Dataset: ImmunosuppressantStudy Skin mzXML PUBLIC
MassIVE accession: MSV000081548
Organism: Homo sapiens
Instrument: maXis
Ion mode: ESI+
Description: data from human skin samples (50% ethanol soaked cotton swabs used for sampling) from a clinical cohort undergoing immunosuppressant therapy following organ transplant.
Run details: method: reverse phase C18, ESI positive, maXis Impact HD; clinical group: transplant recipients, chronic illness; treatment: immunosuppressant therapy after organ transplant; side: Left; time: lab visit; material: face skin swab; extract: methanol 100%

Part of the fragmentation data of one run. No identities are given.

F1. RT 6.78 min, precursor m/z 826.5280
100.0496 <7> / 133.0859 <35> / 147.0836 <10> / 151.1095 <9> / 177.1120 <11> / 184.0434 <8> / 184.0736 <16> / 227.1311 <17> / 237.1837 <8> / 245.1422 <8> / 265.1472 <9> / 283.1772 <21> / 283.2629 <100> / 284.2675 <19> / 295.2200 <7> / 311.2907 <18> / 314.2629 <8> / 370.3254 <8> / 375.2066 <8> / 415.2435 <8> / 472.9438 <8> / 639.3491 <11> / 683.3922 <8> / 799.4528 <8> / 823.4931 <9> / 824.5273 <10> / 824.7308 <9> / 824.9288 <10>

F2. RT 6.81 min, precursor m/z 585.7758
87.0420 <5> / 89.0599 <7> / 95.0870 <4> / 115.0725 <3> / 133.0857 <20> / 134.0879 <8> / 141.0919 <3> / 147.0385 <3> / 147.1134 <4> / 155.1005 <3> / 166.0914 <3> / 177.1132 <11> / 203.1309 <5> / 221.1371 <6> / 227.1320 <4> / 237.1466 <3> / 283.2618 <100> / 284.2667 <27> / 285.2755 <5> / 349.1847 <4> / 377.2092 <4> / 397.2225 <5> / 405.7549 <3> / 409.3464 <3> / 437.2282 <5> / 479.2351 <3> / 525.2885 <5> / 567.2925 <4>

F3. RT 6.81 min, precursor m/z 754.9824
87.0434 <3> / 89.0597 <9> / 117.0919 <3> / 133.0853 <20> / 144.0745 <2> / 146.0929 <2> / 166.0899 <2> / 168.1065 <2> / 175.0950 <2> / 177.1123 <12> / 178.1133 <2> / 188.1032 <3> / 221.1389 <5> / 239.1461 <2> / 265.1643 <2> / 283.1721 <2> / 283.2625 <100> / 284.2660 <20> / 285.2688 <3> / 311.2971 <3> / 377.2151 <3> / 751.5159 <4> / 752.5190 <4>

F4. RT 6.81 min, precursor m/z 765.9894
89.0603 <8> / 102.0695 <3> / 109.1003 <2> / 117.0916 <4> / 124.0825 <2> / 133.0850 <24> / 134.0892 <2> / 144.0762 <4> / 159.0993 <4> / 175.0968 <3> / 177.1112 <13> / 210.1160 <3> / 221.1393 <5> / 227.1280 <3> / 239.1467 <3> / 265.1651 <3> / 283.1747 <6> / 283.2632 <100> / 284.2671 <19> / 285.2704 <3> / 311.1144 <2> / 311.2936 <5> / 331.1753 <2> / 377.2156 <5> / 437.2403 <2> / 569.3188 <2> / 745.4171 <3> / 764.4714 <3>

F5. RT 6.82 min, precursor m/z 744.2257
87.0439 <4> / 89.0597 <7> / 102.0674 <3> / 117.0921 <3> / 133.0852 <20> / 166.0911 <2> / 177.1114 <15> / 178.1145 <4> / 188.1048 <3> / 199.1251 <2> / 210.1145 <3> / 221.1378 <5> / 265.1636 <2> / 283.1732 <4> / 283.2628 <100> / 284.2653 <20> / 309.2796 <2> / 311.2939 <6> / 327.1964 <2> / 377.2119 <2> / 481.2646 <2>

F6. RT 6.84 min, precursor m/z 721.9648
87.0440 <2> / 89.0601 <8> / 117.0897 <3> / 133.0854 <19> / 144.0759 <4> / 155.0976 <2> / 166.0883 <3> / 177.1127 <12> / 188.1044 <3> / 221.1392 <6> / 239.2383 <3> / 243.1219 <2> / 283.1750 <4> / 283.2631 <100> / 284.2654 <17> / 285.2710 <3> / 311.2940 <9> / 377.2152 <5> / 719.4329 <2> / 720.4260 <2>

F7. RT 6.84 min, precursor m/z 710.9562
89.0598 <9> / 102.0674 <4> / 131.0697 <3> / 133.0859 <18> / 134.0901 <2> / 166.0898 <2> / 177.1121 <12> / 221.1382 <5> / 283.1768 <4> / 283.2632 <100> / 284.2660 <24> / 285.2684 <3> / 311.2943 <7> / 333.1893 <2> / 377.2125 <4> / 421.2426 <2> / 707.4910 <5> / 708.4940 <5> / 709.4459 <2>

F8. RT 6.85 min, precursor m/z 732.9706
89.0593 <8> / 95.0857 <3> / 117.0934 <3> / 133.0859 <22> / 134.0905 <5> / 144.0770 <4> / 177.1129 <21> / 178.1146 <4> / 188.1021 <3> / 210.1149 <4> / 221.1349 <4> / 227.1270 <6> / 239.1497 <3> / 239.2349 <5> / 255.2320 <9> / 265.1646 <5> / 283.1721 <3> / 283.2629 <100> / 284.2668 <26> / 285.2691 <4> / 309.2823 <3> / 311.2934 <6> / 312.2940 <3> / 327.1968 <3> / 333.1880 <4> / 377.2184 <6> / 569.3149 <4> / 731.4449 <4>

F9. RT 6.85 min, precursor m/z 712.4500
87.0433 <3> / 89.0597 <9> / 95.0853 <3> / 102.0672 <3> / 117.0925 <2> / 133.0860 <20> / 134.0896 <3> / 144.0754 <2> / 146.0926 <4> / 166.0876 <4> / 177.1123 <14> / 178.1152 <3> / 188.1022 <5> / 221.1382 <5> / 227.1275 <2> / 265.2509 <2> / 283.1737 <6> / 283.2628 <100> / 284.2671 <23> / 285.2693 <3> / 309.1891 <2> / 311.2946 <13> / 312.2969 <4> / 377.2127 <5> / 463.2511 <2> / 701.3917 <2> / 709.4539 <3> / 710.4418 <3>

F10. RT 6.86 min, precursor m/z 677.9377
87.0446 <3> / 89.0595 <10> / 95.0868 <2> / 133.0860 <21> / 134.0907 <2> / 177.1124 <10> / 188.1039 <3> / 221.1385 <4> / 239.2366 <2> / 254.1421 <2> / 283.1745 <3> / 283.2628 <100> / 284.2660 <23> / 285.2708 <2> / 311.2942 <9> / 312.2987 <3> / 333.1911 <2> / 377.2147 <3> / 421.2398 <4>

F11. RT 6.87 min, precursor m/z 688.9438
87.0440 <4> / 89.0596 <7> / 102.0679 <2> / 109.1021 <3> / 117.0915 <3> / 125.0957 <2> / 133.0860 <22> / 144.0773 <4> / 146.0912 <3> / 177.1115 <13> / 178.1153 <2> / 188.1013 <3> / 221.1388 <4> / 227.1280 <2> / 239.1493 <3> / 239.2378 <2> / 255.2326 <3> / 265.2508 <3> / 283.1739 <5> / 283.2630 <100> / 284.2657 <24> / 311.2951 <17> / 327.2874 <3> / 333.1912 <2> / 377.2155 <5> / 421.2395 <3> / 437.2358 <2> / 569.3209 <2>

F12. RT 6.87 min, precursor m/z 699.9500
87.0462 <4> / 89.0592 <10> / 102.0683 <4> / 125.0942 <5> / 133.0860 <17> / 144.0749 <4> / 146.0903 <4> / 166.0888 <4> / 177.1111 <17> / 190.1184 <4> / 195.1237 <4> / 210.1154 <3> / 217.1474 <4> / 221.1396 <3> / 227.1269 <6> / 265.2516 <7> / 283.1743 <7> / 283.2628 <100> / 284.2666 <21> / 309.2775 <7> / 311.2930 <16> / 312.2986 <6> / 349.1793 <3> / 371.2423 <5> / 377.2191 <9> / 397.2257 <3> / 437.2456 <4> / 697.3846 <4>

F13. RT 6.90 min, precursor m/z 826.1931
87.0430 <5> / 89.0602 <7> / 113.0596 <2> / 133.0852 <15> / 134.0903 <2> / 144.0768 <3> / 159.1022 <3> / 177.1124 <12> / 188.1008 <3> / 221.1371 <7> / 239.2368 <5> / 265.2511 <3> / 283.1753 <4> / 283.2625 <100> / 284.2657 <20> / 285.2658 <2> / 311.2936 <10> / 312.2972 <3> / 327.2919 <2> / 333.1896 <4> / 377.2131 <2>

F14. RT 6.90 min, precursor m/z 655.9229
89.0589 <20> / 102.0665 <7> / 115.0748 <4> / 124.0824 <4> / 133.0855 <27> / 155.0987 <4> / 160.0455 <4> / 166.0912 <5> / 177.1120 <21> / 188.1032 <5> / 189.1092 <5> / 221.1370 <9> / 227.1303 <5> / 232.1267 <4> / 283.1751 <4> / 283.2617 <100> / 284.1841 <4> / 284.2653 <27> / 285.2657 <5> / 309.2789 <5> / 311.2939 <49> / 312.2972 <18> / 333.1883 <6> / 377.2150 <6> / 421.2399 <7> / 435.2229 <5> / 463.2576 <5> / 471.2908 <4>

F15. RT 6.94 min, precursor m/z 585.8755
87.0422 <3> / 89.0610 <11> / 95.0850 <7> / 97.0979 <3> / 109.0998 <4> / 113.0627 <6> / 115.0765 <3> / 124.0803 <4> / 125.0964 <3> / 133.0871 <17> / 151.1147 <3> / 177.1107 <10> / 221.1356 <3> / 222.1429 <4> / 227.1267 <4> / 245.1363 <3> / 265.1648 <3> / 283.1746 <9> / 283.2628 <100> / 284.2660 <22> / 297.2783 <3> / 311.2946 <9> / 349.1811 <4> / 377.2050 <4> / 421.2411 <4> / 481.2708 <4> / 525.2898 <3> / 582.5920 <3>

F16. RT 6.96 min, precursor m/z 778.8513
87.0442 <3> / 89.0594 <11> / 102.0677 <6> / 113.0602 <3> / 117.0896 <3> / 124.0821 <3> / 133.0856 <33> / 134.0891 <4> / 144.0754 <2> / 146.0954 <4> / 175.0968 <5> / 177.1113 <20> / 178.1144 <3> / 188.1030 <3> / 221.1388 <6> / 232.1297 <3> / 265.1646 <3> / 283.1763 <4> / 283.2631 <32> / 284.2673 <6> / 309.1888 <3> / 311.2946 <100> / 312.2972 <21> / 313.3018 <2> / 333.1905 <3> / 375.1985 <3> / 377.2176 <2> / 745.4233 <2>

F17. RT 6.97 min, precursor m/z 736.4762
87.0446 <3> / 89.0598 <7> / 95.0839 <2> / 124.0809 <3> / 133.0860 <22> / 175.0943 <2> / 177.1113 <13> / 188.1042 <4> / 195.1224 <3> / 199.0912 <3> / 221.1361 <4> / 222.1426 <2> / 232.1288 <2> / 239.2364 <4> / 265.1619 <2> / 283.1766 <4> / 283.2632 <100> / 284.2667 <28> / 285.2714 <6> / 289.1650 <2> / 311.2951 <38> / 312.2979 <9> / 313.2996 <3> / 327.2047 <2> / 377.2141 <6> / 421.2376 <3> / 551.3032 <2> / 736.4697 <2>

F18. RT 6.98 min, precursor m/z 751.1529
80.0545 <2> / 87.0445 <4> / 89.0594 <5> / 102.0674 <4> / 124.0822 <2> / 133.0860 <25> / 146.0943 <3> / 177.1123 <16> / 178.1171 <3> / 188.1039 <2> / 221.1383 <6> / 239.1469 <2> / 243.1231 <2> / 265.1656 <2> / 283.1748 <5> / 283.2630 <17> / 284.2669 <4> / 311.2946 <100> / 312.2973 <25> / 313.3004 <3> / 327.2016 <2> / 377.2156 <3> / 421.2389 <2>

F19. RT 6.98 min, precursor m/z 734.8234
87.0445 <5> / 89.0595 <10> / 95.0853 <3> / 97.1018 <2> / 102.0666 <4> / 117.0908 <3> / 124.0796 <2> / 133.0858 <25> / 134.0888 <3> / 159.1004 <3> / 166.0927 <3> / 168.1052 <2> / 175.0952 <2> / 177.1118 <15> / 210.1145 <3> / 221.1392 <4> / 222.1425 <2> / 265.1661 <3> / 267.2688 <2> / 283.1748 <3> / 283.2624 <61> / 284.2664 <17> / 285.2674 <2> / 311.2939 <100> / 312.2979 <22> / 313.3013 <3> / 377.2138 <3> / 471.2897 <2>

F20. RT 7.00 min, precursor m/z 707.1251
87.0445 <3> / 89.0596 <9> / 95.0861 <3> / 124.0822 <3> / 133.0855 <20> / 175.0956 <5> / 177.1117 <13> / 178.1139 <2> / 190.1222 <3> / 199.0957 <3> / 221.1394 <5> / 227.1293 <3> / 239.1433 <2> / 283.1749 <5> / 283.2628 <100> / 284.2654 <20> / 285.2698 <4> / 311.2945 <33> / 312.2964 <7> / 327.1998 <2> / 333.1906 <2> / 377.2158 <6> / 421.2384 <4> / 441.2789 <3> / 545.3452 <2> / 569.3121 <3> / 705.4163 <5>

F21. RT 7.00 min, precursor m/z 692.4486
87.0450 <2> / 89.0596 <6> / 91.0547 <2> / 102.0678 <2> / 124.0820 <4> / 133.0856 <15> / 166.0934 <2> / 177.1118 <12> / 184.0746 <3> / 221.1365 <3> / 227.1292 <4> / 265.1624 <2> / 283.1768 <6> / 283.2627 <100> / 284.2657 <23> / 285.2693 <4> / 311.2932 <11> / 312.2961 <6> / 333.1880 <5> / 377.2154 <4> / 421.2404 <3> / 481.2634 <2>

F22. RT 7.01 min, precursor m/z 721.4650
87.0441 <3> / 89.0597 <9> / 102.0674 <3> / 117.0914 <3> / 124.0803 <3> / 131.0707 <2> / 133.0857 <18> / 144.0759 <3> / 168.1072 <4> / 177.1117 <13> / 210.1163 <2> / 221.1385 <5> / 265.1632 <2> / 283.1747 <4> / 283.2634 <9> / 311.2946 <100> / 312.2975 <21> / 313.3010 <3> / 377.2160 <3>

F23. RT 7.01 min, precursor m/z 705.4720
87.0446 <2> / 89.0591 <15> / 102.0681 <4> / 109.1010 <3> / 117.0900 <2> / 124.0794 <2> / 133.0860 <31> / 144.0797 <3> / 146.0958 <4> / 175.0959 <2> / 177.1122 <14> / 188.1031 <2> / 219.2117 <2> / 221.1393 <4> / 227.1270 <4> / 239.1484 <2> / 265.1633 <4> / 283.1734 <7> / 283.2633 <45> / 284.2685 <8> / 309.1879 <3> / 311.2939 <100> / 312.2976 <16> / 313.3010 <2> / 333.1885 <2> / 387.2409 <2> / 419.2254 <2> / 438.2384 <2>

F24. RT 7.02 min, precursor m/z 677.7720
89.0597 <7> / 90.0653 <3> / 93.0680 <2> / 102.0667 <3> / 111.0778 <4> / 117.0919 <3> / 123.1138 <2> / 133.0855 <21> / 144.0763 <3> / 177.1114 <12> / 184.0697 <3> / 221.1385 <3> / 239.1457 <5> / 283.1747 <5> / 283.2620 <100> / 284.2663 <23> / 305.1504 <3> / 311.2930 <35> / 312.2964 <8> / 319.2715 <4> / 327.1993 <2> / 331.1787 <3> / 333.1905 <3> / 377.2184 <6> / 421.2384 <3> / 604.3310 <2> / 657.3585 <3> / 675.4445 <2>

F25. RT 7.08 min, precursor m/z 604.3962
89.0590 <7> / 124.0793 <3> / 131.0688 <2> / 133.0857 <15> / 146.0952 <4> / 147.0385 <3> / 155.1004 <4> / 171.0999 <3> / 177.1116 <18> / 178.1146 <3> / 188.1021 <3> / 189.1102 <3> / 221.1405 <3> / 283.1737 <6> / 283.2619 <100> / 284.2646 <14> / 285.2693 <3> / 311.2926 <26> / 312.2983 <5> / 327.2009 <3> / 331.1807 <3> / 421.2377 <4> / 435.2151 <3> / 437.2422 <3> / 463.2683 <3> / 469.3068 <3> / 507.2756 <4> / 567.2940 <3>

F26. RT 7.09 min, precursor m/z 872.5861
87.0450 <3> / 89.0587 <10> / 95.0856 <4> / 117.0938 <5> / 131.0674 <4> / 133.0853 <14> / 134.0877 <5> / 157.0859 <3> / 168.1114 <3> / 175.0980 <4> / 177.1122 <10> / 221.1379 <6> / 222.1409 <3> / 227.1254 <3> / 239.2351 <5> / 260.2289 <3> / 283.1802 <3> / 283.2624 <100> / 284.2660 <19> / 285.2699 <4> / 311.2932 <17> / 312.2961 <3> / 327.2873 <3> / 377.2158 <3> / 455.3577 <3> / 507.2657 <3> / 683.3777 <3> / 870.5653 <3>

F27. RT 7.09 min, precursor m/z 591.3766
89.0612 <10> / 95.0883 <4> / 109.1021 <4> / 121.1005 <4> / 133.0849 <15> / 166.0868 <3> / 177.1122 <14> / 221.1384 <5> / 227.1247 <4> / 237.2184 <3> / 283.1731 <7> / 283.2617 <100> / 284.2666 <18> / 289.1676 <5> / 311.2932 <27> / 312.2977 <8> / 327.1992 <4> / 331.1722 <4> / 333.1879 <4> / 375.2014 <3> / 377.2136 <5> / 393.2014 <4> / 437.2360 <4> / 465.2657 <4> / 543.3577 <3> / 551.3152 <4> / 589.3656 <3> / 589.4257 <11>

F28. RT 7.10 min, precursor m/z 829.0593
87.0433 <3> / 89.0609 <11> / 117.0895 <4> / 131.0693 <3> / 133.0848 <17> / 144.0734 <2> / 175.0930 <3> / 177.1118 <10> / 221.1389 <4> / 245.1370 <4> / 283.1740 <2> / 283.2616 <100> / 284.2648 <21> / 311.2932 <30> / 312.2974 <6> / 327.2885 <3> / 375.1883 <2> / 377.2131 <2> / 745.4207 <2>

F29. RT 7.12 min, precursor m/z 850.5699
89.0592 <5> / 115.0781 <4> / 118.0905 <5> / 133.0855 <14> / 134.0850 <6> / 137.1315 <5> / 151.1083 <5> / 153.0927 <4> / 177.0867 <6> / 177.1117 <9> / 213.1104 <4> / 221.1368 <7> / 227.1288 <4> / 239.1359 <5> / 256.1708 <6> / 277.2231 <5> / 283.2616 <100> / 284.2654 <15> / 311.2943 <29> / 312.2940 <8> / 349.2374 <6> / 385.2486 <4> / 415.3343 <6> / 419.2258 <5> / 547.3745 <5> / 575.5048 <4> / 793.4644 <5> / 847.5433 <5>

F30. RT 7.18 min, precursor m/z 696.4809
87.0449 <2> / 89.0601 <10> / 102.0677 <4> / 117.0916 <3> / 131.0688 <3> / 133.0857 <21> / 144.0762 <3> / 166.0877 <4> / 175.0946 <3> / 177.1126 <17> / 188.1025 <4> / 221.1391 <5> / 227.1246 <2> / 265.1645 <3> / 283.1739 <7> / 283.2628 <100> / 284.2668 <18> / 285.2685 <3> / 311.2943 <88> / 312.2971 <21> / 313.3026 <3> / 327.2027 <2> / 333.1898 <3> / 375.1975 <4> / 377.2139 <8> / 421.2416 <3> / 543.3514 <2> / 613.3408 <2>

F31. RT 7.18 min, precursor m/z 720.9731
89.0599 <5> / 95.0861 <2> / 124.0808 <4> / 133.0856 <16> / 134.0893 <3> / 166.0898 <4> / 177.1124 <12> / 184.0723 <3> / 199.0936 <3> / 221.1357 <6> / 243.1240 <2> / 283.1777 <3> / 283.2625 <100> / 284.2667 <21> / 285.2689 <4> / 311.2931 <42> / 312.2994 <11> / 313.2983 <3> / 327.1970 <2> / 327.2871 <2> / 333.1922 <2> / 375.2061 <4> / 377.2128 <5> / 421.2463 <2> / 485.3004 <2> / 595.3285 <2> / 719.4331 <5>

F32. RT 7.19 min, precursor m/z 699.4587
87.0455 <3> / 89.0590 <5> / 113.0577 <2> / 133.0849 <16> / 144.0750 <4> / 166.0885 <4> / 177.1133 <12> / 188.1041 <4> / 221.1392 <3> / 227.1323 <2> / 239.1516 <2> / 283.1764 <5> / 283.2626 <100> / 284.2665 <23> / 285.2700 <3> / 311.2934 <53> / 312.2957 <15> / 313.3015 <2> / 333.1879 <3> / 377.2137 <5> / 421.2412 <2> / 457.2767 <2>

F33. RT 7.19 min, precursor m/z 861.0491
87.0427 <6> / 89.0590 <9> / 95.0845 <3> / 109.1022 <3> / 117.0894 <6> / 131.0676 <4> / 133.0860 <16> / 166.0876 <3> / 175.0947 <3> / 177.1123 <10> / 199.1175 <2> / 210.1155 <3> / 221.1380 <8> / 239.1472 <4> / 265.1603 <3> / 267.2675 <3> / 283.1748 <3> / 283.2642 <9> / 293.1719 <3> / 311.2938 <100> / 312.2964 <34> / 327.2035 <3> / 333.1908 <6> / 377.2121 <4> / 397.2430 <3> / 421.2377 <3> / 485.3068 <4> / 859.5393 <4>

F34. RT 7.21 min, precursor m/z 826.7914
87.0431 <3> / 89.0604 <7> / 113.0601 <2> / 124.0827 <4> / 131.0684 <2> / 133.0854 <21> / 134.0896 <3> / 144.0762 <3> / 146.0947 <3> / 159.1010 <3> / 166.0904 <2> / 175.0978 <5> / 177.1123 <12> / 178.1150 <3> / 188.1052 <3> / 219.1214 <2> / 221.1403 <7> / 239.1497 <4> / 243.1192 <2> / 266.1648 <2> / 267.2677 <2> / 283.1774 <5> / 311.2947 <100> / 312.2977 <23> / 313.3013 <6> / 349.1891 <2> / 377.2166 <3> / 595.3341 <2>

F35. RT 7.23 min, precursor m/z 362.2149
104.0514 <2> / 105.0350 <19> / 153.0689 <3> / 175.0388 <3> / 177.0719 <6> / 178.0789 <3> / 183.1034 <2> / 195.0816 <4> / 203.0736 <9> / 204.0827 <45> / 205.0857 <9> / 206.0993 <3> / 207.0849 <2> / 222.0920 <10> / 232.0779 <100> / 233.0810 <16> / 250.0890 <20> / 251.0918 <4>

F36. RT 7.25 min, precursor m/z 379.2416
105.0343 <19> / 109.1111 <4> / 125.0608 <3> / 128.0471 <3> / 129.0360 <3> / 153.0800 <6> / 173.1192 <8> / 175.0382 <5> / 177.0744 <3> / 178.0750 <2> / 179.0877 <3> / 180.0919 <3> / 182.0955 <3> / 183.0819 <6> / 204.0808 <32> / 206.1013 <6> / 208.1017 <3> / 222.0602 <4> / 222.0965 <9> / 231.1855 <3> / 232.0778 <100> / 232.2464 <6> / 233.0823 <13> / 250.0885 <20> / 251.0875 <6> / 257.1250 <4> / 351.1794 <3> / 377.2747 <3>

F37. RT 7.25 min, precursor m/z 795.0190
87.0472 <4> / 89.0599 <12> / 97.1033 <3> / 115.0788 <2> / 118.0964 <3> / 131.0732 <2> / 133.0861 <21> / 144.0778 <3> / 166.0911 <4> / 177.1147 <14> / 184.0757 <3> / 188.1062 <5> / 221.1400 <3> / 239.1517 <3> / 265.1698 <3> / 283.2656 <5> / 287.1527 <4> / 293.2126 <3> / 311.2968 <100> / 312.2992 <24> / 313.3049 <5> / 327.2058 <4> / 377.2203 <4> / 393.2201 <3> / 399.2241 <3> / 463.2542 <3> / 791.5422 <3> / 793.4892 <4>

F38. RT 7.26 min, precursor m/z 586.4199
89.0599 <4> / 133.0859 <10> / 177.1145 <6> / 221.1397 <2> / 227.1293 <3> / 283.2648 <100> / 284.2663 <19> / 285.2709 <4> / 311.2962 <17> / 312.3037 <3> / 377.2144 <2>

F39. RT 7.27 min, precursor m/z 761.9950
89.0609 <6> / 115.0762 <2> / 117.0925 <3> / 133.0867 <14> / 166.0914 <3> / 177.1126 <12> / 188.1048 <3> / 210.1171 <2> / 221.1398 <5> / 265.1685 <2> / 267.2700 <2> / 283.1813 <3> / 311.2968 <100> / 312.2983 <18> / 313.3022 <2> / 377.2179 <3> / 421.2401 <2>

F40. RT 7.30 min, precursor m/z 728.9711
87.0441 <4> / 89.0593 <11> / 109.1014 <2> / 113.0599 <3> / 131.0698 <2> / 133.0861 <17> / 144.0766 <3> / 166.0904 <3> / 177.1125 <12> / 188.1042 <2> / 221.1398 <2> / 283.1758 <3> / 283.2617 <3> / 309.2811 <2> / 311.2943 <100> / 312.2969 <25> / 313.2990 <3> / 333.1899 <3> / 377.2130 <4> / 421.2403 <2> / 437.2361 <2> / 595.3322 <2>

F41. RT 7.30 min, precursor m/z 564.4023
87.0463 <10> / 89.0580 <24> / 125.0930 <6> / 133.0871 <21> / 134.0884 <9> / 155.1020 <6> / 159.1184 <9> / 177.1109 <9> / 179.1805 <5> / 199.0886 <8> / 221.1371 <10> / 233.1464 <9> / 239.1505 <6> / 261.1494 <7> / 283.2624 <100> / 284.2654 <19> / 287.1439 <7> / 311.2924 <99> / 312.2990 <22> / 313.3031 <6> / 323.6805 <6> / 391.1865 <6> / 405.3261 <5> / 418.1555 <5> / 419.2283 <8> / 524.2939 <5> / 541.2852 <5> / 562.3681 <7>

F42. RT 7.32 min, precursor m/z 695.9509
89.0597 <8> / 133.0858 <20> / 177.1122 <11> / 221.1386 <4> / 283.1754 <3> / 309.1925 <2> / 311.2936 <100> / 312.2972 <21> / 313.3004 <2> / 377.2162 <4> / 421.2419 <2>

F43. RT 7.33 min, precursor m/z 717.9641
87.0437 <4> / 89.0605 <8> / 121.1027 <4> / 123.1192 <4> / 131.0687 <5> / 133.0852 <22> / 134.0875 <4> / 166.0892 <4> / 175.0945 <7> / 177.1110 <15> / 221.1350 <6> / 243.1229 <4> / 261.1359 <4> / 283.1758 <5> / 283.2614 <4> / 293.2849 <4> / 311.2938 <100> / 312.2982 <30> / 313.3023 <5> / 333.1916 <7> / 349.1985 <4> / 377.2140 <5> / 421.2412 <5> / 444.2671 <4> / 499.3228 <4> / 702.4026 <4> / 715.4345 <5> / 715.4730 <4>

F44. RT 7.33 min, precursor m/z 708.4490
87.0452 <4> / 89.0601 <13> / 95.0866 <3> / 102.0688 <3> / 117.0903 <4> / 133.0861 <22> / 134.0891 <3> / 155.1005 <3> / 166.0914 <3> / 177.1127 <17> / 199.0983 <3> / 221.1396 <5> / 243.1204 <3> / 265.1684 <3> / 283.1743 <4> / 311.2939 <100> / 312.2975 <24> / 313.3019 <4> / 327.2003 <3> / 333.1852 <3> / 377.2138 <5> / 419.2251 <3> / 421.2424 <4> / 441.2760 <3> / 471.2910 <3> / 701.3970 <4> / 705.4617 <3> / 706.4695 <5>

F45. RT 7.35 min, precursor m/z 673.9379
89.0597 <6> / 133.0858 <13> / 146.0905 <2> / 177.1120 <8> / 188.1027 <2> / 221.1382 <5> / 283.1733 <4> / 311.2940 <100> / 312.2972 <25> / 313.3011 <4> / 333.1866 <2> / 377.2143 <5>

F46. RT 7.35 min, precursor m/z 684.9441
89.0596 <12> / 95.0857 <4> / 102.0662 <4> / 109.1009 <3> / 131.0700 <4> / 133.0853 <22> / 144.0763 <3> / 166.0910 <3> / 177.1125 <18> / 188.1031 <3> / 221.1381 <4> / 239.1414 <2> / 265.1627 <3> / 283.1731 <4> / 283.2618 <3> / 293.2838 <3> / 309.1900 <2> / 311.2935 <100> / 312.2973 <28> / 313.3011 <7> / 327.2016 <2> / 333.1874 <4> / 377.2172 <5> / 419.2217 <3> / 421.2420 <4> / 523.2717 <3> / 529.3407 <3> / 657.3724 <3>

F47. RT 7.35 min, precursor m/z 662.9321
89.0599 <6> / 102.0677 <3> / 124.0794 <2> / 133.0857 <14> / 144.0773 <3> / 166.0896 <3> / 177.1117 <12> / 184.0720 <3> / 188.1024 <5> / 221.1377 <3> / 283.1736 <3> / 283.2621 <3> / 309.2775 <3> / 311.2939 <100> / 312.2969 <26> / 313.3000 <3> / 333.1873 <3> / 377.2135 <4> / 393.2086 <2> / 421.2402 <4> / 613.3372 <2> / 657.3606 <2>

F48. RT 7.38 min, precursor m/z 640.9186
87.0441 <2> / 89.0593 <7> / 95.0848 <2> / 109.0995 <2> / 117.0910 <2> / 131.0706 <3> / 133.0856 <19> / 177.1111 <10> / 178.1159 <3> / 199.0958 <2> / 221.1386 <8> / 283.1720 <4> / 311.2941 <100> / 312.2973 <29> / 313.3017 <6> / 333.1857 <2> / 377.2111 <5> / 421.2382 <2>

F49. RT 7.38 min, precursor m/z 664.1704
89.0582 <10> / 95.0837 <7> / 97.1009 <4> / 109.1010 <4> / 133.0853 <23> / 144.0792 <4> / 153.0882 <4> / 161.1352 <5> / 177.1107 <12> / 184.0725 <19> / 199.0924 <8> / 219.1289 <6> / 221.1370 <5> / 259.1091 <4> / 283.1804 <4> / 283.2614 <8> / 309.2762 <6> / 310.2785 <4> / 311.2935 <100> / 312.2978 <18> / 313.2974 <5> / 333.1898 <4> / 349.1900 <5> / 435.2259 <5> / 465.2592 <4> / 644.3837 <5> / 661.4569 <6> / 662.4574 <5>

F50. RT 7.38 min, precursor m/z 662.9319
89.0584 <11> / 93.0741 <6> / 109.0976 <5> / 131.0672 <6> / 133.0847 <14> / 135.0814 <7> / 177.1112 <14> / 184.0738 <29> / 221.1371 <13> / 283.1765 <10> / 283.2637 <7> / 293.2816 <5> / 309.2797 <7> / 311.2930 <100> / 312.2968 <26> / 317.1778 <6> / 327.2003 <6> / 373.0393 <5> / 377.2119 <6> / 415.2325 <6> / 421.2308 <6> / 463.2524 <6> / 465.2674 <5> / 513.3341 <6> / 571.4056 <5> / 644.8943 <5> / 658.3578 <5> / 660.4435 <6>

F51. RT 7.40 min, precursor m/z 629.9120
87.0441 <3> / 89.0594 <8> / 95.0843 <3> / 133.0853 <12> / 142.0753 <2> / 144.0786 <2> / 155.1042 <3> / 177.1113 <12> / 179.1271 <2> / 199.0936 <4> / 221.1364 <4> / 265.1621 <3> / 283.1740 <5> / 311.2936 <100> / 312.2977 <23> / 313.3021 <4> / 331.1768 <3> / 333.1777 <3> / 377.2157 <3> / 378.2205 <2> / 421.2423 <2> / 437.2309 <3> / 463.2540 <3> / 464.2606 <3> / 569.3102 <3> / 595.3365 <3> / 611.3116 <2> / 627.3837 <3>
